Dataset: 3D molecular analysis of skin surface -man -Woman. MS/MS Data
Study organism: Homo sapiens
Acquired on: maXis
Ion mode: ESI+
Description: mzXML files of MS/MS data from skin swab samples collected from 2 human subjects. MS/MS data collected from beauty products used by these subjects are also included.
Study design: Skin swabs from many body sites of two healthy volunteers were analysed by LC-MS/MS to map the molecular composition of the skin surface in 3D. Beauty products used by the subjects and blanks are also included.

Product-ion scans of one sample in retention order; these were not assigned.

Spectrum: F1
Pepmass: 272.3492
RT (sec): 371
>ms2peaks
128.982: 467
129.061: 589
135.005: 611
155.144: 533
197.151: 344
213.126: 200
217.200: 322
219.207: 367
225.219: 344
231.006: 533
231.103: 156
231.993: 611
234.771: 211
239.154: 833
253.212: 1000
255.198: 567
255.226: 578
270.194: 322

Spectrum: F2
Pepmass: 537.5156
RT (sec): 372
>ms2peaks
198.043: 656
221.079: 705
225.147: 623
257.070: 590
273.110: 606
296.991: 640
337.276: 557
365.136: 754
365.971: 803
370.151: 656
382.353: 901
446.221: 656
469.252: 869
475.188: 623
516.288: 623
535.040: 1000
535.323: 672
535.362: 606

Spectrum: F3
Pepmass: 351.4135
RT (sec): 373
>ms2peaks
101.042: 671
106.993: 549
111.060: 451
153.091: 744
174.095: 561
192.006: 720
221.031: 476
268.177: 476
287.077: 561
291.214: 622
294.131: 659
302.907: 451
311.200: 427
313.294: 1000
319.056: 622
331.304: 841
341.708: 427
349.178: 841

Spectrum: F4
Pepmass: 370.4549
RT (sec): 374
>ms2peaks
158.022: 400
175.080: 556
213.114: 433
268.265: 456
277.219: 522
281.241: 433
282.146: 456
285.122: 733
302.156: 433
310.313: 1000
310.997: 500
324.165: 378
329.124: 456
337.664: 400
345.171: 467
353.231: 378
353.912: 400
368.150: 800

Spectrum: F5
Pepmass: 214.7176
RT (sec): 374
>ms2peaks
112.044: 743
131.012: 700
132.946: 486
134.982: 714
138.132: 757
172.097: 600
176.119: 686
181.038: 1000
185.097: 628
185.132: 843
194.101: 771
194.137: 486
197.059: 514
198.007: 614
208.935: 700
212.012: 500
213.137: 557
213.184: 586

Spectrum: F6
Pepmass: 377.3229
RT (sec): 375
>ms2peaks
207.030: 145
220.990: 182
233.113: 163
238.075: 194
282.150: 141
296.826: 209
297.242: 1000
297.684: 175
298.243: 312
298.299: 209
299.246: 141
309.148: 152
311.889: 160
321.241: 148
334.331: 175
347.229: 167
357.262: 145
375.333: 148

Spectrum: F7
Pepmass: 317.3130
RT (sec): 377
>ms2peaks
155.109: 540
168.863: 260
181.172: 780
182.075: 240
211.884: 940
215.035: 720
222.237: 420
249.952: 740
260.110: 760
274.136: 1000
280.234: 840
280.271: 560
288.072: 860
297.299: 340
315.148: 760
315.217: 740

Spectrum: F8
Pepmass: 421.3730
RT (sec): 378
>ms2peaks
125.000: 882
132.987: 1000
135.000: 804
164.987: 843
256.264: 745
265.039: 882
265.146: 824
278.177: 686
317.175: 824
321.139: 902
350.894: 706
353.265: 706
365.125: 686
368.186: 667
376.934: 549
387.823: 627
418.783: 608
419.272: 608

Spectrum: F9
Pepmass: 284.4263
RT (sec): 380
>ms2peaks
117.122: 98
128.141: 960
170.930: 274
175.149: 1000
178.007: 98
199.201: 706
238.228: 647
240.917: 725
243.027: 549
243.266: 862
260.973: 804
268.304: 843

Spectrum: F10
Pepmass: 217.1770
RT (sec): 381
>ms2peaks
129.949: 319
185.129: 191
201.042: 979
215.085: 957
215.143: 1000

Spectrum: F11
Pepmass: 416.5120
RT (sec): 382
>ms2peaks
123.115: 126
133.081: 144
137.135: 126
151.096: 131
151.113: 118
194.195: 126
212.789: 120
255.882: 126
279.120: 126
281.247: 112
297.279: 1000
298.281: 331
308.193: 118
319.286: 118
337.207: 126
367.945: 128
414.316: 131
414.358: 214

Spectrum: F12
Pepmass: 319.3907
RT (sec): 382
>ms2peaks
151.096: 143
161.145: 732
185.132: 911
193.035: 840
203.177: 1000
213.070: 643
213.221: 786
262.773: 518
317.132: 715
317.171: 893

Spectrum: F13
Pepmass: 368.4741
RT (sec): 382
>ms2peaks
105.071: 471
121.022: 322
141.098: 425
193.160: 334
210.222: 471
211.983: 471
225.207: 564
237.216: 506
257.147: 402
303.191: 334
324.251: 437
327.181: 518
327.200: 1000
330.189: 506
350.093: 621
354.219: 483
359.790: 483
366.146: 759

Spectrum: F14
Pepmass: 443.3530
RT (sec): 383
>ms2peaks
114.060: 810
142.939: 879
254.255: 1000
293.228: 759
307.261: 827
309.259: 775
372.136: 914
388.964: 759
403.107: 741
407.204: 966
419.173: 775
423.364: 707
425.233: 724
426.169: 896
440.377: 741
441.212: 707
441.251: 759
441.299: 775

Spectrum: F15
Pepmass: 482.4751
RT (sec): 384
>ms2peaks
130.978: 201
139.109: 201
145.015: 229
176.146: 307
189.032: 196
206.884: 207
223.142: 235
261.166: 251
280.291: 268
282.828: 291
283.265: 1000
284.265: 447
319.752: 318
342.268: 274
390.178: 218
415.216: 235
417.282: 235
459.152: 235

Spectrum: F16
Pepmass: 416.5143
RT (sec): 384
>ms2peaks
149.098: 283
157.095: 283
186.010: 321
188.103: 295
193.166: 283
249.732: 258
297.276: 1000
298.279: 245
304.985: 340
319.287: 340
339.022: 264
342.312: 377
350.894: 264
373.172: 264
375.144: 270
390.272: 295
394.766: 308
414.354: 402

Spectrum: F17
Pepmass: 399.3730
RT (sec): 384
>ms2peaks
151.106: 327
153.094: 240
169.202: 365
205.125: 365
283.262: 433
283.275: 308
283.285: 548
285.992: 308
317.667: 317
319.284: 1000
321.284: 231
326.904: 269
335.255: 336
341.183: 327
367.774: 423
377.147: 433
397.230: 394
397.296: 269

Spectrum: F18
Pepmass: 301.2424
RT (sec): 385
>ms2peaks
107.082: 672
119.008: 642
195.095: 656
205.205: 582
209.134: 1000
212.987: 507
220.866: 642
232.885: 552
243.087: 507
245.082: 493
253.257: 507
261.144: 478
284.182: 656
285.182: 851
285.290: 597
288.150: 597
299.231: 537
299.358: 507

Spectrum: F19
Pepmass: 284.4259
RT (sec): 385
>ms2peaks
113.061: 535
113.131: 521
133.088: 507
135.125: 395
157.013: 634
170.865: 493
191.177: 648
197.889: 395
205.185: 1000
214.266: 662
224.166: 577
229.201: 831
246.077: 845
257.115: 549
267.240: 423
269.182: 507
273.040: 507

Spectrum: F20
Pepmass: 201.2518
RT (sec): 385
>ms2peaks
119.895: 79
123.119: 667
128.910: 476
141.844: 79
154.985: 572
159.966: 524
170.099: 921
179.105: 1000
181.161: 699
182.957: 619

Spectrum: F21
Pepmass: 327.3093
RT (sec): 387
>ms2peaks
135.046: 649
153.096: 579
154.978: 667
156.953: 614
159.996: 807
165.166: 737
187.070: 561
223.137: 772
267.258: 631
275.159: 807
278.031: 701
285.155: 684
289.201: 1000
294.074: 965
301.254: 701
309.253: 597
311.282: 649
325.323: 789

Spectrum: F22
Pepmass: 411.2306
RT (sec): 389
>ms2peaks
109.099: 240
113.996: 347
147.114: 360
155.111: 240
255.971: 293
281.989: 287
284.165: 240
291.102: 220
313.345: 247
351.767: 340
365.751: 367
369.164: 213
371.160: 1000
372.175: 280
374.778: 213
375.186: 273
408.192: 407
408.252: 347

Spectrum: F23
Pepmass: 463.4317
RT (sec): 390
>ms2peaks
179.054: 516
196.105: 548
279.160: 462
285.041: 473
293.211: 473
301.133: 419
317.171: 430
330.941: 527
385.286: 602
399.122: 441
407.334: 473
415.135: 430
449.218: 495
452.788: 570
454.721: 570
460.796: 1000
461.309: 570
461.855: 635

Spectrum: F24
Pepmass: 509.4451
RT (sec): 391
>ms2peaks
121.066: 101
133.090: 116
190.119: 108
210.107: 116
259.247: 125
272.170: 106
316.838: 125
353.190: 138
359.258: 99
375.190: 95
429.315: 1000
430.329: 241
431.310: 108
489.260: 97
494.767: 121
507.334: 356
507.803: 91
507.931: 97

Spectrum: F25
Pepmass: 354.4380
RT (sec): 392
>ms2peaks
113.080: 157
115.056: 147
118.031: 167
125.132: 140
131.088: 191
147.081: 147
155.181: 164
204.197: 147
239.172: 188
295.280: 386
313.291: 1000
315.296: 181
331.217: 150
331.301: 809
332.306: 242
333.297: 150
334.716: 147
337.065: 150

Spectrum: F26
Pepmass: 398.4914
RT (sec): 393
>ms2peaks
129.054: 423
135.005: 567
197.791: 381
230.070: 454
255.125: 464
257.987: 515
296.285: 392
298.316: 443
299.830: 361
303.233: 361
309.276: 1000
339.150: 412
360.013: 361
364.234: 505
367.766: 464
368.190: 495
370.438: 402
391.783: 587

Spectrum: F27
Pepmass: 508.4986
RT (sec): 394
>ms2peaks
157.063: 605
173.859: 565
177.112: 645
182.049: 526
308.375: 881
309.275: 947
370.274: 565
371.163: 1000
376.877: 526
385.082: 513
423.152: 658
429.383: 565
440.161: 618
453.352: 645
465.231: 671
483.784: 631
487.932: 565
505.311: 724

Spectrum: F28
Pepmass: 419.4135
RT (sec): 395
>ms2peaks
128.064: 324
159.036: 398
214.112: 370
272.719: 509
287.313: 481
288.045: 416
317.179: 352
330.207: 352
340.210: 407
358.953: 333
381.907: 333
384.259: 333
401.021: 315
408.779: 574
410.741: 416
417.145: 352
417.381: 1000
417.425: 370

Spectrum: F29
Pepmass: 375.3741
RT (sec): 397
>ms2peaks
129.048: 759
172.069: 778
204.886: 778
245.225: 889
258.169: 834
265.960: 741
278.947: 815
299.365: 1000
304.700: 296
312.955: 945
322.262: 556
334.036: 685
338.260: 556
352.028: 685
353.972: 482
359.100: 408
373.166: 741
373.700: 926

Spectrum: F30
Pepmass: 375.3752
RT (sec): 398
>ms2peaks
135.007: 902
159.114: 980
217.878: 941
223.131: 862
265.250: 667
288.234: 804
300.261: 510
315.202: 1000
346.007: 823
355.070: 647
358.060: 784
359.221: 706
367.298: 333
369.084: 470
373.232: 706
373.362: 1000

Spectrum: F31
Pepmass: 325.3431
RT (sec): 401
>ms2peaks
179.108: 531
191.001: 515
208.878: 515
233.812: 687
256.130: 891
263.852: 656
265.253: 188
267.269: 1000
277.099: 500
277.179: 515
285.279: 625
286.279: 578
303.261: 391
308.210: 953
309.200: 796
309.274: 938
317.760: 656
323.256: 594

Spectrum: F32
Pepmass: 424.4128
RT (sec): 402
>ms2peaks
86.112: 511
124.081: 628
134.996: 639
177.121: 639
209.045: 477
247.934: 628
250.006: 663
254.157: 767
324.321: 1000
340.966: 604
347.174: 604
376.861: 546
386.176: 511
402.257: 558
413.792: 581
421.757: 511
422.290: 628
422.812: 651

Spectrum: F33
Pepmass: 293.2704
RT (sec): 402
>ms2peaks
140.108: 887
142.129: 792
160.136: 1000
204.931: 792
212.990: 547
219.216: 906
227.986: 792
247.853: 906
253.165: 887
254.973: 792
273.212: 491
279.064: 849

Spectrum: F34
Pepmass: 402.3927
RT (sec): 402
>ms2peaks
153.079: 493
221.144: 1000
227.050: 657
228.900: 863
257.738: 562
272.203: 576
283.264: 521
307.188: 767
307.666: 479
318.204: 726
359.217: 603
361.877: 493
385.297: 657
391.272: 685
399.297: 657
399.775: 918
400.283: 657
400.299: 918

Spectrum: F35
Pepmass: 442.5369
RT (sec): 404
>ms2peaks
109.100: 486
115.037: 390
133.084: 362
135.005: 352
135.120: 457
244.005: 553
306.199: 371
308.843: 505
309.277: 1000
323.297: 371
340.202: 419
343.156: 553
349.145: 448
400.260: 381
403.227: 390
417.132: 352
420.271: 381
440.381: 476

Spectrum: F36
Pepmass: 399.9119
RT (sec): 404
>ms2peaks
205.025: 880
207.050: 707
250.995: 638
283.277: 741
284.262: 672
295.269: 724
307.676: 1000
309.281: 758
315.003: 569
316.980: 586
332.946: 586
362.202: 845
367.254: 689
369.761: 655
380.302: 707
391.259: 931
397.288: 793
398.353: 603

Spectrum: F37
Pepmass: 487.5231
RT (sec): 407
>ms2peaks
99.086: 1000
110.106: 800
115.927: 723
124.086: 877
133.079: 693
155.101: 954
208.984: 646
212.946: 754
218.957: 723
221.135: 662
236.986: 631
282.898: 631
379.154: 646
403.350: 662
422.893: 662
430.385: 739
453.296: 708
485.250: 862

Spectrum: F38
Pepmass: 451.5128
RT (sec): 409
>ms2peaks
87.043: 545
127.111: 659
127.147: 523
133.086: 511
134.091: 670
161.118: 489
169.200: 716
177.115: 614
214.222: 591
258.255: 511
270.875: 648
279.000: 557
283.174: 1000
355.276: 534
375.210: 568
375.333: 500
416.210: 545
436.245: 523

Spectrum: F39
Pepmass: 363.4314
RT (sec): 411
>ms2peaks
130.887: 218
133.089: 520
134.089: 268
134.151: 207
169.199: 285
177.113: 223
195.120: 1000
195.148: 223
196.126: 223
213.229: 313
226.948: 223
257.249: 642
296.014: 212
319.283: 223
342.805: 285
343.211: 235
349.230: 291
361.120: 240

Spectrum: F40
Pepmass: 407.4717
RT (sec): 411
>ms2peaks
128.984: 524
133.085: 873
134.089: 826
177.111: 619
195.117: 651
195.162: 571
217.244: 556
239.159: 683
247.148: 857
257.247: 667
274.159: 603
297.234: 699
301.268: 619
309.273: 492
341.286: 1000
349.174: 429
366.268: 508
405.263: 667

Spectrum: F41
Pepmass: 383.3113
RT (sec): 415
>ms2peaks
95.015: 432
111.038: 557
142.942: 625
150.974: 728
151.013: 409
244.043: 421
279.047: 352
284.934: 466
315.010: 534
323.274: 386
343.237: 557
353.187: 352
359.232: 534
359.319: 568
363.199: 352
381.246: 398
381.332: 1000
381.375: 421

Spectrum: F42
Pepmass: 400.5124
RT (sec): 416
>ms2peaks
147.067: 170
153.136: 174
159.001: 158
232.060: 178
253.210: 178
281.252: 154
282.170: 162
282.250: 391
305.976: 138
311.293: 1000
312.213: 166
312.300: 265
339.253: 221
347.990: 154
362.271: 174
376.286: 142
381.293: 162
392.343: 186

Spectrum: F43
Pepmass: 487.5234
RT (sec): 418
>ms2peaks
133.109: 880
147.066: 1000
168.107: 820
175.104: 620
195.994: 720
197.154: 800
279.207: 800
283.264: 660
284.262: 680
325.216: 740
371.930: 740
386.958: 620
405.215: 640
419.150: 640
420.997: 920
425.303: 820
485.122: 660
485.321: 620

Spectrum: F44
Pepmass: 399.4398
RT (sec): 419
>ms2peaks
126.035: 358
132.944: 394
222.130: 263
231.151: 292
233.137: 263
245.169: 255
272.055: 285
297.142: 343
311.295: 1000
312.303: 336
325.273: 277
329.196: 241
333.081: 234
366.772: 270
367.271: 372
367.759: 234
372.217: 467
379.790: 358

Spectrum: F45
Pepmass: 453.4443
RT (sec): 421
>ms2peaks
107.084: 812
167.089: 1000
195.095: 736
235.989: 849
269.999: 774
291.079: 830
355.734: 849
360.886: 698
371.194: 698
393.850: 680
415.257: 792
423.201: 755
427.308: 698
428.851: 736
436.113: 680
438.343: 830
442.808: 717
451.203: 698

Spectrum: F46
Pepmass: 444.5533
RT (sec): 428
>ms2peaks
115.076: 274
135.012: 400
164.946: 237
188.191: 333
250.104: 274
258.077: 348
280.145: 244
310.237: 230
311.292: 1000
315.926: 252
319.753: 296
339.220: 296
385.149: 319
387.699: 267
409.029: 370
409.271: 341
416.223: 274
441.991: 452

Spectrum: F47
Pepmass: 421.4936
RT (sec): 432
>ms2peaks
103.006: 560
133.085: 627
183.213: 600
239.149: 1000
271.259: 453
272.259: 427
303.098: 640
334.298: 507
337.409: 507
353.261: 347
355.284: 573
359.130: 707
359.205: 360
360.217: 587
377.387: 734
378.915: 427
419.240: 587
419.272: 480

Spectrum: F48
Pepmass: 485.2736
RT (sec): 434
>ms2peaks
133.085: 777
203.192: 672
207.047: 747
217.954: 672
221.147: 747
226.049: 672
233.064: 716
239.233: 940
270.796: 836
309.844: 732
334.156: 806
357.206: 672
359.228: 747
396.289: 672
425.241: 672
483.287: 911
483.536: 1000
485.272: 716

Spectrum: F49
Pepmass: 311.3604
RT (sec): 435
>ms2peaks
111.905: 326
143.034: 979
164.150: 1000
169.174: 816
179.121: 877
242.922: 673
253.149: 673
264.932: 735
275.267: 653
275.901: 755
308.990: 714

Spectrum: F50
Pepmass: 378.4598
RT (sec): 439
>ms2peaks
189.125: 627
191.879: 441
195.123: 661
218.801: 441
276.960: 1000
278.914: 780
293.006: 881
308.973: 475
348.977: 661
358.271: 492
367.263: 542

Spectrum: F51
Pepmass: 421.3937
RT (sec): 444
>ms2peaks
75.085: 198
133.072: 121
221.088: 222
223.047: 161
277.219: 149
283.257: 185
295.132: 194
299.183: 117
353.149: 161
353.265: 1000
354.267: 274
354.305: 161
355.268: 314
375.253: 137
381.331: 145
419.244: 161
419.274: 153
419.753: 157

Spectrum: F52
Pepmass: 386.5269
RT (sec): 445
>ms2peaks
190.076: 164
221.849: 233
238.852: 482
268.187: 327
269.286: 440
289.019: 422
303.701: 345
305.187: 474
327.311: 448
330.179: 388
336.072: 388
341.827: 310
351.842: 345
368.387: 1000
369.392: 948
372.878: 207
373.285: 293
384.387: 215

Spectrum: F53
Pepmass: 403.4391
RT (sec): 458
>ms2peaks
135.966: 291
171.140: 1000
172.139: 406
215.158: 385
245.154: 115
270.971: 81
296.810: 277
343.204: 122
364.299: 291
369.249: 372
383.390: 149
384.224: 162
385.315: 209
386.305: 243
401.129: 318
401.412: 297

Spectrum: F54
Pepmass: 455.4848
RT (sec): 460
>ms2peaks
127.112: 645
154.093: 613
276.911: 742
279.054: 564
326.157: 500
329.245: 645
337.179: 532
351.335: 581
396.195: 1000
403.152: 823
413.265: 548
419.090: 645
419.273: 726
433.280: 613
453.210: 597
453.300: 693
453.433: 516
453.543: 661

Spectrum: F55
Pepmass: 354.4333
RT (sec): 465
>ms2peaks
87.947: 77
101.045: 137
113.047: 82
113.077: 111
129.075: 70
147.085: 70
155.131: 84
251.280: 74
295.282: 187
296.282: 101
311.184: 72
313.291: 427
314.293: 289
315.297: 74
331.302: 1000
332.305: 433
338.338: 106
349.312: 174

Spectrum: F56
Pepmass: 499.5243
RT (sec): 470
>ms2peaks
112.072: 456
190.040: 772
191.111: 824
226.952: 772
305.253: 632
321.024: 1000
339.154: 474
350.273: 754
364.820: 737
368.779: 684
396.187: 684
475.349: 807
487.397: 614
496.753: 719
497.338: 807
497.379: 614
497.387: 526
497.827: 894

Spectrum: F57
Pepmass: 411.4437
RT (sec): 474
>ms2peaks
167.839: 253
212.203: 293
230.934: 323
235.140: 404
323.213: 404
341.191: 263
351.095: 303
353.280: 1000
364.979: 273
371.159: 313
389.197: 313
392.166: 303
394.442: 424
395.407: 344
407.385: 293
409.202: 253
409.303: 293
409.367: 495

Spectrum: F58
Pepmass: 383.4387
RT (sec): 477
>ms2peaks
116.973: 343
176.984: 402
186.962: 333
241.044: 304
247.018: 431
270.981: 412
298.815: 500
311.293: 382
345.231: 245
351.701: 373
367.238: 304
373.283: 353
380.020: 216
381.115: 510
381.189: 284
381.294: 1000
381.310: 402
381.329: 863

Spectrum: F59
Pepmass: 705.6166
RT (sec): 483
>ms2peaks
112.030: 435
233.119: 382
239.081: 427
328.937: 420
383.776: 451
409.324: 420
585.437: 1000
586.434: 748
662.481: 374
671.420: 595
672.474: 519
678.830: 427
682.687: 427
685.759: 694
699.081: 412
702.183: 420
702.299: 466
703.436: 550

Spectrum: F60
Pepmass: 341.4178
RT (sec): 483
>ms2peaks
135.003: 839
236.193: 89
256.848: 572
302.081: 572
303.331: 947
339.254: 535
339.279: 1000
